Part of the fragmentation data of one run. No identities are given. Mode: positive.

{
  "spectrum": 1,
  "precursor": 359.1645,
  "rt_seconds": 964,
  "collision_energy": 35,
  "mz": [212.095,191.077,213.099],
  "intensity": [999,448,179]
}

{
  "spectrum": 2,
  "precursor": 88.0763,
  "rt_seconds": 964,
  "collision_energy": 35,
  "mz": [88.076,70.066,72.045,67.944,73.106],
  "intensity": [999,48,13,8,6]
}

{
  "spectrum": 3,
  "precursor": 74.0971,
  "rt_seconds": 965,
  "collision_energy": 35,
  "mz": [74.097,56.050,57.370,53.274,55.265,57.362,53.292,55.258,62.010,53.268,59.613],
  "intensity": [999,39,15,13,12,12,12,12,12,11,10]
}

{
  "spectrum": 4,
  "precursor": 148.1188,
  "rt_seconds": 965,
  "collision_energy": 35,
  "mz": [84.081,130.086,85.085,131.090],
  "intensity": [999,345,212,76]
}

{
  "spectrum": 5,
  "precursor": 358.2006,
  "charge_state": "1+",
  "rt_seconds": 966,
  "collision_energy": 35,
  "mz": [212.095,191.077],
  "intensity": [999,90]
}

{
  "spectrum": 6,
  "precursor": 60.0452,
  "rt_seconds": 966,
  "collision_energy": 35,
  "mz": [59.061,60.045,60.056,60.065,60.082],
  "intensity": [999,98,46,36,11]
}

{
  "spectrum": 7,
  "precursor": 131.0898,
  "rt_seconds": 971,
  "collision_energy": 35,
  "mz": [84.081,85.085,131.090,72.082,60.045],
  "intensity": [999,170,82,34,31]
}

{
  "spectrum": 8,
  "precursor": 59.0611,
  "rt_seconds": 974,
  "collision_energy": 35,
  "mz": [59.061],
  "intensity": [999]
}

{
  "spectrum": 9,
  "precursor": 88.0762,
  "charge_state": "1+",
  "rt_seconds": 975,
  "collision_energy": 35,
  "mz": [88.076,70.066,72.045,60.001],
  "intensity": [999,43,10,6]
}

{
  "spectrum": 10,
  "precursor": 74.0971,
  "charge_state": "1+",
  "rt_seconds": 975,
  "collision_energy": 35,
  "mz": [74.097,56.050,52.682,61.760,52.356,69.847,55.202,57.214,60.387,51.261],
  "intensity": [999,41,12,11,11,11,11,11,11,11]
}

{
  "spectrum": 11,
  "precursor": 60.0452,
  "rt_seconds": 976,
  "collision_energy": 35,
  "mz": [59.061,60.045,60.056,60.065,60.082,60.058],
  "intensity": [999,88,54,34,13,11]
}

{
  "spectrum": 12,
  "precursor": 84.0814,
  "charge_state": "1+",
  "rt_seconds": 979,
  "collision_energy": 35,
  "mz": [84.081,56.050,67.055,55.055,82.066],
  "intensity": [999,152,20,20,7]
}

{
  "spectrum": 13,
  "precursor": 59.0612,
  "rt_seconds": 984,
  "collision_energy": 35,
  "mz": [59.061],
  "intensity": [999]
}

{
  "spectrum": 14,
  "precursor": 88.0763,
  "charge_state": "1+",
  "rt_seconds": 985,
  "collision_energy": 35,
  "mz": [88.076,70.066,72.045,64.915],
  "intensity": [999,52,11,7]
}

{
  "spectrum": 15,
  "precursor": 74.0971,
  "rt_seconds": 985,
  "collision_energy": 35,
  "mz": [74.097,56.050,66.771,64.144,61.639,59.344,66.897,61.753,57.788,61.562,61.718,61.772,54.705],
  "intensity": [999,23,15,14,13,13,13,12,11,11,11,11,10]
}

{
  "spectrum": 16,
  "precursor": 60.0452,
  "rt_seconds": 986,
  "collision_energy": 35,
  "mz": [59.061,60.045,60.056,60.065,60.082],
  "intensity": [999,92,48,34,21]
}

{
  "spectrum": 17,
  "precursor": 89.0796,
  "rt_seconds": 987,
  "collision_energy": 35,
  "mz": [89.080,72.045,72.082,70.066,55.055],
  "intensity": [999,548,399,346,54]
}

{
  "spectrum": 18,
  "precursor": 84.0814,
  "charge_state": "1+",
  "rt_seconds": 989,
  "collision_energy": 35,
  "mz": [84.081,56.050,55.055,67.055],
  "intensity": [999,152,20,15]
}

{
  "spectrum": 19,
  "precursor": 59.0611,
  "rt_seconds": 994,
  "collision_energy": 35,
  "mz": [59.061],
  "intensity": [999]
}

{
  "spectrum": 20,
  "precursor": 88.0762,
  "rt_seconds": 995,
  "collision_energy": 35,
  "mz": [88.076,70.066,72.045,50.954],
  "intensity": [999,55,12,6]
}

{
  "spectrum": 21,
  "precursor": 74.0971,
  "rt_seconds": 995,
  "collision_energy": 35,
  "mz": [74.097,56.050,62.234,57.533,57.631],
  "intensity": [999,27,14,13,12]
}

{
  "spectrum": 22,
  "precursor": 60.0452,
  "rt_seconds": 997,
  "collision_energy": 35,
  "mz": [59.061,60.045,60.056,60.065,60.058,60.081,59.087,59.035],
  "intensity": [999,84,58,33,19,11,7,6]
}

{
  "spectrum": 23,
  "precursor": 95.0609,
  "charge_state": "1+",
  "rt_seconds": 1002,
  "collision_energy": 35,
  "mz": [95.061,68.050,80.038,61.478,69.395],
  "intensity": [999,40,19,12,11]
}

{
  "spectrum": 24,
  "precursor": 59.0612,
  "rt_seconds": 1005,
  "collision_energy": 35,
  "mz": [59.061,59.087,59.035],
  "intensity": [999,6,6]
}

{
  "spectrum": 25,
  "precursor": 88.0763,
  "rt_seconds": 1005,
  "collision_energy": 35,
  "mz": [88.076,70.066,59.903,77.999],
  "intensity": [999,53,7,7]
}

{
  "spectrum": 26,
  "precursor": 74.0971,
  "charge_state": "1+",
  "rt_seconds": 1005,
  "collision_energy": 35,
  "mz": [74.097,56.050,53.531,57.649,52.338,62.248,57.575,71.357,57.609,55.534,71.928,55.532,56.226,53.406,55.462],
  "intensity": [999,27,16,15,14,12,12,12,12,11,11,11,11,11,10]
}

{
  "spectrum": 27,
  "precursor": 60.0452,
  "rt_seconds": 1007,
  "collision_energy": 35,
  "mz": [59.061,60.045,60.056,60.065,60.082,60.058],
  "intensity": [999,103,57,40,17,14]
}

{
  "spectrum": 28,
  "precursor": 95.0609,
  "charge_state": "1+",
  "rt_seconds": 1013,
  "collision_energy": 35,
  "mz": [95.061,68.050,64.007,93.065,59.089,72.895],
  "intensity": [999,43,22,22,21,20]
}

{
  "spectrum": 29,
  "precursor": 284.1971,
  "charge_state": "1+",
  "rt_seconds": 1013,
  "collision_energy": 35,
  "mz": [239.140,209.092,205.013,181.097,221.128,62.093,193.134,61.998,164.930,62.034,191.019,96.957,120.906,215.028,73.077,70.066,73.947,73.068,73.075],
  "intensity": [999,619,585,577,463,459,396,390,367,363,359,355,355,355,354,353,331,320,308]
}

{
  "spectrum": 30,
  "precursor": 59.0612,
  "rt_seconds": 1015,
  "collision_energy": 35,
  "mz": [59.061,59.036,59.088],
  "intensity": [999,7,6]
}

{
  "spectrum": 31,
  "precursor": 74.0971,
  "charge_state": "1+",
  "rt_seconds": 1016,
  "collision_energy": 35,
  "mz": [74.097,56.050,57.627,67.402,53.469,62.303,64.737,60.967,51.511,69.551,53.490,51.455,62.190,67.394,65.056],
  "intensity": [999,35,15,15,12,12,11,11,10,10,10,10,10,10,9]
}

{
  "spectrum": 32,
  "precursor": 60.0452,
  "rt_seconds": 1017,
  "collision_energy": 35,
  "mz": [59.061,60.045,60.056,60.065,60.082,60.058,59.035],
  "intensity": [999,99,58,32,16,13,8]
}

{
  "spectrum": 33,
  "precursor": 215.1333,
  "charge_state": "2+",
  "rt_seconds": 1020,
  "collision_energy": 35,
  "mz": [155.082,197.103,156.085,127.087,215.134,154.098],
  "intensity": [999,167,159,140,140,49]
}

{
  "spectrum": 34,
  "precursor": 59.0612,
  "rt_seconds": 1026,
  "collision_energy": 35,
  "mz": [59.061,59.087,59.035],
  "intensity": [999,9,7]
}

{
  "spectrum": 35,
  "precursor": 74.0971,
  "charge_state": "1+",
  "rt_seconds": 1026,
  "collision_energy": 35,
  "mz": [74.097,56.050,57.404,69.987,57.440,57.387,51.402,59.199,59.483,59.614,53.244,59.589,60.990,61.920],
  "intensity": [999,28,12,12,12,12,12,12,12,12,11,11,11,10]
}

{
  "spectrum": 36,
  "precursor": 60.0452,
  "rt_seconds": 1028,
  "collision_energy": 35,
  "mz": [59.061,60.045,60.056,60.065,60.082],
  "intensity": [999,107,70,38,15]
}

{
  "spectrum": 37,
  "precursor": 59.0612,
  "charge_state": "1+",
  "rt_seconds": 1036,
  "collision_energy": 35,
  "mz": [59.061,59.035,59.087],
  "intensity": [999,6,5]
}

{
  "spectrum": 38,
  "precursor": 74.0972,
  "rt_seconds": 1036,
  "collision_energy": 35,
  "mz": [74.097,56.050,53.279,57.377,59.604,67.087,56.970,67.124,53.283,55.293,57.401,53.177,56.619,61.969,57.354,57.880],
  "intensity": [999,19,16,15,14,13,13,13,12,12,12,12,11,11,11,10]
}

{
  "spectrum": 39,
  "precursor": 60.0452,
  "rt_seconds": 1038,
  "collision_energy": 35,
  "mz": [59.061,60.045,60.056,60.065,60.082,60.058,59.087,59.035],
  "intensity": [999,93,52,35,15,12,7,6]
}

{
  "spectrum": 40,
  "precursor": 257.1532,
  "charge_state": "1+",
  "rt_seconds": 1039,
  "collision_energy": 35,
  "mz": [212.095,239.140,257.151,245.198,86.936],
  "intensity": [999,144,65,58,58]
}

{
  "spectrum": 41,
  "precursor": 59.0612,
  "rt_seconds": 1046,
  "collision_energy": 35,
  "mz": [59.061,59.087,59.035],
  "intensity": [999,10,5]
}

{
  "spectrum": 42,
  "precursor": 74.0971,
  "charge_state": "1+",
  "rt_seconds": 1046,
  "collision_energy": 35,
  "mz": [74.097,56.050,62.483,57.115,56.767],
  "intensity": [999,30,10,10,10]
}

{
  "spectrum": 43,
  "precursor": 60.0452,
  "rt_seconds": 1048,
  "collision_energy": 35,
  "mz": [59.061,60.045,60.056,60.065,60.082,59.036],
  "intensity": [999,111,62,34,20,7]
}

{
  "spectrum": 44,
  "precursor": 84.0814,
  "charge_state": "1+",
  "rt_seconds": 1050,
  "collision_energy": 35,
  "mz": [84.081,56.050,61.972,61.963,60.886],
  "intensity": [999,147,26,22,20]
}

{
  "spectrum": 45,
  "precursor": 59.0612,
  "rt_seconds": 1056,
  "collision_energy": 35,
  "mz": [59.061,59.036,59.088,59.086],
  "intensity": [999,8,6,5]
}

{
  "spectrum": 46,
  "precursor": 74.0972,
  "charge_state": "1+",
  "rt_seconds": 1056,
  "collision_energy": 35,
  "mz": [74.097,56.050],
  "intensity": [999,24]
}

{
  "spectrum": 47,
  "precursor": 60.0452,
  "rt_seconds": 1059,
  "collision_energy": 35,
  "mz": [59.061,60.045,60.056,60.065,60.058,60.082,59.030,59.087,59.035],
  "intensity": [999,110,58,43,18,18,9,9,8]
}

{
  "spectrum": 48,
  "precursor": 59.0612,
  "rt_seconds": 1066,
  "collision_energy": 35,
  "mz": [59.061,59.035,59.086],
  "intensity": [999,6,6]
}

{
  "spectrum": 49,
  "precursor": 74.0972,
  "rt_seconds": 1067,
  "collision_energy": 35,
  "mz": [74.097,56.050,67.172,57.413,67.102,57.329,53.227,53.295,70.505,55.302,57.415,55.260,57.410,67.129,57.359,61.991,61.943],
  "intensity": [999,29,15,14,12,12,11,11,11,11,11,11,10,10,10,10,9]
}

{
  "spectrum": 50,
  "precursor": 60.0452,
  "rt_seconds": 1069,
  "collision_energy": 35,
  "mz": [59.061,60.045,60.056,60.065,60.082,60.058],
  "intensity": [999,105,61,36,17,14]
}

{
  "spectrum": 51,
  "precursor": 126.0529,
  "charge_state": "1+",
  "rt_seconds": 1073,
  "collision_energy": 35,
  "mz": [126.055,90.904,109.077,102.956],
  "intensity": [999,671,612,514]
}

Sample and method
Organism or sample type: Bacteroides thetaiotaomicron
Instrument: Thermo Q-Exactive HF
Study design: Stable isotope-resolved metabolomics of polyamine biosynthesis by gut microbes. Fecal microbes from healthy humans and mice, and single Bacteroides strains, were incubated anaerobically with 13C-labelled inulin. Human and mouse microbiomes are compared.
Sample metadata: strain: ATCC 29148; treatment: 13C-labelled inulin tracer; time: 24 h; material: microbial cells; method: HILIC-HRMS
Dataset: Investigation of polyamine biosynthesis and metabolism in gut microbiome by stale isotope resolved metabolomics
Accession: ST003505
